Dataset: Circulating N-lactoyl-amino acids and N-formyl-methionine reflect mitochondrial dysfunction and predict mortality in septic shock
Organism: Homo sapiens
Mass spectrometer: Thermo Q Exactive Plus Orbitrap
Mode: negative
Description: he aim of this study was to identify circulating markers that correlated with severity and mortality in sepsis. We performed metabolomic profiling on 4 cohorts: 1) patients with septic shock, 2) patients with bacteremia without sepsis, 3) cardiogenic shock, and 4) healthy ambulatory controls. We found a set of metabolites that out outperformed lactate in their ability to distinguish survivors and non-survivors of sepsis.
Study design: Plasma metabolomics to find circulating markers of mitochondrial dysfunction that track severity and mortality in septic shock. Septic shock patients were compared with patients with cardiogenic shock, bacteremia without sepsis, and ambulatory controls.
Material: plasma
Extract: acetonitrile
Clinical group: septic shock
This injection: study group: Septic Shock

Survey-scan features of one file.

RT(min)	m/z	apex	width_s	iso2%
3.16	257.044	1.9e5	14	-
3.16	134.047	1.8e5	22	-
3.16	226.049	1.8e5	12	-
3.16	250.949	1.4e5	8	-
3.16	147.030	1.3e5	42	-
3.16	507.223	1.2e5	8	-
3.16	356.140	1.0e5	7	-
3.16	281.106	1.0e5	7	-
3.16	305.127	9.2e4	5	-
3.16	215.015	8.9e4	14	-
3.16	386.089	8.8e4	14	-
3.16	493.244	8.3e4	8	-
3.16	290.920	8.1e4	8	-
3.16	262.060	7.0e4	14	-
3.16	282.047	6.9e4	7	-
3.16	196.976	6.7e4	13	-
3.16	228.046	6.6e4	11	-
3.16	236.093	6.6e4	6	-
3.16	359.099	6.0e4	11	-
3.16	320.164	6.0e4	5	-
3.16	152.035	5.9e4	11	-
3.16	528.089	5.7e4	13	-
3.16	134.074	4.8e4	6	-
3.18	263.064	9.7e5	14	-
3.18	111.020	7.7e5	11	-
3.18	122.976	6.1e5	15	-
3.18	171.008	4.8e5	8	-
3.18	294.993	3.2e5	14	-
3.18	245.140	2.5e5	14	-
3.18	288.922	2.5e5	9	-
3.18	476.183	2.2e5	13	-
3.18	520.128	2.0e5	18	-
3.18	254.090	1.9e5	8	-
3.18	581.241	1.8e5	52	-
3.18	202.072	1.7e5	13	-
3.18	309.102	1.6e5	14	-
3.18	417.205	1.4e5	8	-
3.18	172.000	1.0e5	13	-
3.18	486.280	1.0e5	12	-
3.18	169.834	9.0e4	15	-
3.18	259.040	8.7e4	13	-
3.18	282.033	8.6e4	7	-
3.18	605.145	8.0e4	9	-
3.18	293.998	7.8e4	9	-
3.18	136.028	7.7e4	8	-
3.18	245.026	7.4e4	8	-
3.18	337.049	6.7e4	6	-
3.18	179.027	6.6e4	11	-
3.18	412.055	6.5e4	9	-
3.18	166.861	6.4e4	12	-
3.18	335.058	6.0e4	7	-
3.18	295.083	5.9e4	19	-
3.18	198.840	5.7e4	12	-
3.18	523.087	5.3e4	11	-
3.18	123.902	5.2e4	8	-
3.20	144.045	9.8e5	11	-
3.20	136.892	7.6e5	18	-
3.20	135.895	2.8e5	18	-
3.20	239.040	2.6e5	9	-
3.20	246.044	1.5e5	14	-
3.20	353.161	1.4e5	16	-
3.20	112.040	1.4e5	7	-
3.20	219.024	1.3e5	14	-
3.20	374.082	1.1e5	16	-
3.20	187.044	9.5e4	10	-
3.20	281.020	8.2e4	8	-
3.20	168.858	7.0e4	11	-
3.20	126.056	6.6e4	18	-
3.20	177.015	6.1e4	9	-
3.20	178.059	6.0e4	8	-
3.20	330.092	6.0e4	16	-
3.20	177.031	5.8e4	7	-
3.20	82.030	5.1e4	11	-
3.22	96.970	8.8e5	13	-
3.22	85.030	3.9e5	15	-
3.22	159.030	3.3e5	31	-
3.22	281.114	2.5e5	11	-
3.22	336.160	2.3e5	12	-
3.22	221.030	2.2e5	15	-
3.22	280.037	2.2e5	11	-
3.22	93.010	1.6e5	217	-
3.22	549.127	1.6e5	16	-
3.22	352.155	1.5e5	8	-
3.22	110.025	1.5e5	11	-
3.22	371.105	1.2e5	16	-
3.22	132.900	1.2e5	19	-
3.22	249.065	1.2e5	12	-
3.22	293.073	1.1e5	10	-
3.22	359.135	9.4e4	15	-
3.22	381.229	9.1e4	15	-
3.22	140.047	8.4e4	38	-
3.22	214.036	8.0e4	11	-
3.22	135.971	6.7e4	24	-
3.22	792.531	5.6e4	9	-
3.24	152.884	5.6e5	14	-
3.24	113.049	5.4e5	10	-
3.24	214.028	4.2e5	10	30
3.24	484.284	3.9e5	12	-
3.24	217.027	3.5e5	14	-
3.24	149.987	3.3e5	14	-
